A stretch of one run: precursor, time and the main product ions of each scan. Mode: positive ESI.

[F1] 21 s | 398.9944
+++ above 30% of base peak: m/z 198.9852 240.9959
++ 10-30%: m/z 301.0154 180.9748 259.0077 216.9959
+ below 10%: m/z 199.9875 241.9980 319.0273 355.3036 181.9749

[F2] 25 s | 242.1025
+++ above 30% of base peak: m/z 242.1005 124.0395 101.0597 224.0911 55.0548
++ 10-30%: m/z 152.0706 142.0502 196.0968 87.0443 70.0655 84.0809 182.0395 138.0552 83.0492
+ below 10%: m/z 126.0661 155.0815 126.0555 96.0446 142.1228 180.1024 134.0597 157.0608

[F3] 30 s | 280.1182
+++ above 30% of base peak: m/z 128.0706 234.1127 120.0808 280.1204 262.1081
++ 10-30%: m/z 132.0809 156.1020 131.0574 87.0314 100.0757 91.0543 198.0914 138.0914 216.1020 130.0650 156.0808
+ below 10%: m/z 101.0598 84.0808 144.0808 70.0655 89.0053 163.0426

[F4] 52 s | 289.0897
+++ above 30% of base peak: m/z 289.0894 90.9768
++ 10-30%: m/z 231.0844
+ below 10%: m/z 86.0005 233.8448

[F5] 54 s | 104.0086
+++ above 30% of base peak: m/z 97.0076
++ 10-30%: m/z 78.9972
+ below 10%: m/z 60.9869 99.0033 84.9599 58.0656

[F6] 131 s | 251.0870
+++ above 30% of base peak: m/z 251.0867
++ 10-30%: m/z 91.0542
+ below 10%: m/z 237.0785 158.1174 81.9737 233.0930 94.0551

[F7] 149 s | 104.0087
+++ above 30% of base peak: m/z 97.0077
++ 10-30%: m/z 78.9973
+ below 10%: m/z 60.9869 99.0033

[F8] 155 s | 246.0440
+++ above 30% of base peak: m/z 223.0279 241.0384
++ 10-30%: m/z 205.0173
+ below 10%: m/z 86.0966 223.0498 187.0063 56.9653 242.0419

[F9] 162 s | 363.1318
+++ above 30% of base peak: m/z 363.1317
+ below 10%: m/z 344.1712 183.0051 112.8997

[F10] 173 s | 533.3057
+++ above 30% of base peak: m/z 289.1389
++ 10-30%: m/z 477.2813 163.1482
+ below 10%: m/z 513.3020 290.1429 209.1536 495.2917 271.1279 287.1434 107.0859

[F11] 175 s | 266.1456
+++ above 30% of base peak: m/z 266.1426
++ 10-30%: m/z 120.0809 107.0486 59.0496

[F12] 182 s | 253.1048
+++ above 30% of base peak: m/z 253.1062 206.1539 234.1491
++ 10-30%: m/z 235.1523
+ below 10%: m/z 207.1575 182.0654 139.0276 69.0193

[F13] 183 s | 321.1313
+++ above 30% of base peak: m/z 321.1321
+ below 10%: m/z 299.1165 91.8670 197.0505 221.1229 146.8131

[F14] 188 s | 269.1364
+++ above 30% of base peak: m/z 269.1359
++ 10-30%: m/z 245.0699 123.0440 107.0494 263.0811 246.0724
+ below 10%: m/z 227.0589 145.0648 189.0424 265.0441 108.0526 199.2103 56.9653 196.8223

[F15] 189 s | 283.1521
+++ above 30% of base peak: m/z 283.1519
++ 10-30%: m/z 237.0916 261.0415
+ below 10%: m/z 243.0314 265.0868 123.0439 219.0803 121.0283 209.0785 180.0399 145.0658

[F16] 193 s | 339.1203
+++ above 30% of base peak: m/z 339.1200
+ below 10%: m/z 286.3316

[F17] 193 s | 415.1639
+++ above 30% of base peak: m/z 245.0699 263.0806 227.0593
++ 10-30%: m/z 415.1638
+ below 10%: m/z 246.0737 209.0489

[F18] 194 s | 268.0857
+++ above 30% of base peak: m/z 245.0699 227.0592 263.0804
+ below 10%: m/z 107.0492 209.0484 189.0434 171.0334 221.0968 246.0732

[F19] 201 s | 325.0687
+++ above 30% of base peak: m/z 325.0709
++ 10-30%: m/z 160.0760 107.0491 249.0434 306.2061
+ below 10%: m/z 109.0653 93.0700 105.0704 177.1036 67.0546 263.1600 289.1773 109.1018 290.3234 81.0702 133.1016 75.9181

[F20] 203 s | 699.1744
+++ above 30% of base peak: m/z 369.0648 387.0755 343.0856 325.0751
++ 10-30%: m/z 370.0671 249.0440
+ below 10%: m/z 388.0796 326.0789 369.0179 231.0331 317.1044 299.0950 351.0572 344.0873 699.1694

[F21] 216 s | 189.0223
+++ above 30% of base peak: m/z 56.9653 145.0410
++ 10-30%: m/z 154.0471
+ below 10%: m/z 121.0649 107.0252 189.0225 153.0383 171.1174 136.0362 119.0859 133.1008 91.0545 161.0956

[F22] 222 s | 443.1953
+++ above 30% of base peak: m/z 259.0854 277.0961
++ 10-30%: m/z 241.0750 443.1964
+ below 10%: m/z 302.1964 260.0893 118.0863 140.0706

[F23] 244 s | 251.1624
+++ above 30% of base peak: m/z 251.1620
++ 10-30%: m/z 233.1535 81.0700 95.0855
+ below 10%: m/z 173.1327 109.8633 56.9653 144.8188 69.0700 109.1009

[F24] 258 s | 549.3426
+++ above 30% of base peak: m/z 300.1830 299.1751
++ 10-30%: m/z 301.1866
+ below 10%: m/z 425.2666 424.2614 91.8660 352.7215 483.0097 214.2359 190.7857

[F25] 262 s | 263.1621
+++ above 30% of base peak: m/z 263.1622
++ 10-30%: m/z 214.2164
+ below 10%: m/z 245.1544 121.1011 260.2042 133.1023 79.0545 103.8769 58.9006

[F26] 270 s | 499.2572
+++ above 30% of base peak: m/z 287.1165 305.1271 269.1058
++ 10-30%: m/z 499.2563
+ below 10%: m/z 288.1205 251.0955 306.1301 239.0953

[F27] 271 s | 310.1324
+++ above 30% of base peak: m/z 287.1165 305.1272 269.1057
++ 10-30%: m/z 251.0956 213.0795 239.0951
+ below 10%: m/z 288.1202 231.0900 257.1060 306.1316 270.1093 81.0701 109.0647 123.1165

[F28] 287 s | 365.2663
+++ above 30% of base peak: m/z 365.2664
++ 10-30%: m/z 57.0340
+ below 10%: m/z 157.1224 91.8653 249.7270 346.1170

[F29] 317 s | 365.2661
+++ above 30% of base peak: m/z 365.2668
+ below 10%: m/z 256.9272 306.3169 101.9373

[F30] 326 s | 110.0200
+++ above 30% of base peak: m/z 87.0041
++ 10-30%: m/z 77.9990
+ below 10%: m/z 96.0093 86.0066 67.0545 88.0041

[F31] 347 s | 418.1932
+++ above 30% of base peak: m/z 377.1667 395.1777 299.1894
++ 10-30%: m/z 295.1950 170.9634 317.2007 56.9653 313.2052 359.1563 152.9531
+ below 10%: m/z 188.9742 396.1808 91.8672 281.1789 378.1741 318.7311 283.9695 50.9719

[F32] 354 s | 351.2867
+++ above 30% of base peak: m/z 351.2874
+ below 10%: m/z 91.8651 293.1339 59.0471 127.0155 55.0625

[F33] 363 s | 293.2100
+++ above 30% of base peak: m/z 293.2094
+ below 10%: m/z 81.0699 229.0203 268.2057 221.8865 91.8684 60.9359 69.0705 72.0964 98.9827

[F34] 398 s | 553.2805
+++ above 30% of base peak: m/z 553.2808
++ 10-30%: m/z 523.2715
+ below 10%: m/z 219.0811 313.8835 197.0563 394.2374 276.1678 112.8997 257.7470

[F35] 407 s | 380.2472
+++ above 30% of base peak: m/z 339.2206 357.2317 321.2097
+ below 10%: m/z 375.2404 358.2355 322.2124 85.0733 313.1642 95.9055 301.7978

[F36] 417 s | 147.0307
+++ above 30% of base peak: m/z 124.0149
++ 10-30%: m/z 123.9645 142.0258
+ below 10%: m/z 122.0193 147.0307 119.0859 64.9276 97.0077 130.0289

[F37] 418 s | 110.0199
+++ above 30% of base peak: m/z 87.0041
++ 10-30%: m/z 77.9989
+ below 10%: m/z 96.0093 67.0546 88.0042 86.0064 81.0701

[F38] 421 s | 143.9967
+++ above 30% of base peak: m/z 79.0181 88.0232
++ 10-30%: m/z 70.0128 121.9663 122.0192 84.9598
+ below 10%: m/z 56.9653 120.9647 102.9703

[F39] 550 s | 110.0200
+++ above 30% of base peak: m/z 87.0041
++ 10-30%: m/z 77.9990
+ below 10%: m/z 96.0093 69.0451 93.0448

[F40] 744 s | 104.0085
+++ above 30% of base peak: m/z 97.0076
++ 10-30%: m/z 78.9972 60.9869
+ below 10%: m/z 99.0032 84.9597

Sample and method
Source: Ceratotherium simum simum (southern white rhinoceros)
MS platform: Q Exactive
Study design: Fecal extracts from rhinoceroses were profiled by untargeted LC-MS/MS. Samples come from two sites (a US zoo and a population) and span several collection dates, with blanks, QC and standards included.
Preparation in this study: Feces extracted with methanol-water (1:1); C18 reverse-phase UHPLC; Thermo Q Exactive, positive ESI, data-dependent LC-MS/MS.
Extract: methanol-water (1:1)
Sex: female
Method: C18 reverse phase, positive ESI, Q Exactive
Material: feces
Health: healthy
Latitude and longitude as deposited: 32.88 N, 117.23 W
Setting: zoo
Study: SD Zoo - Rhino fecal samples 2019
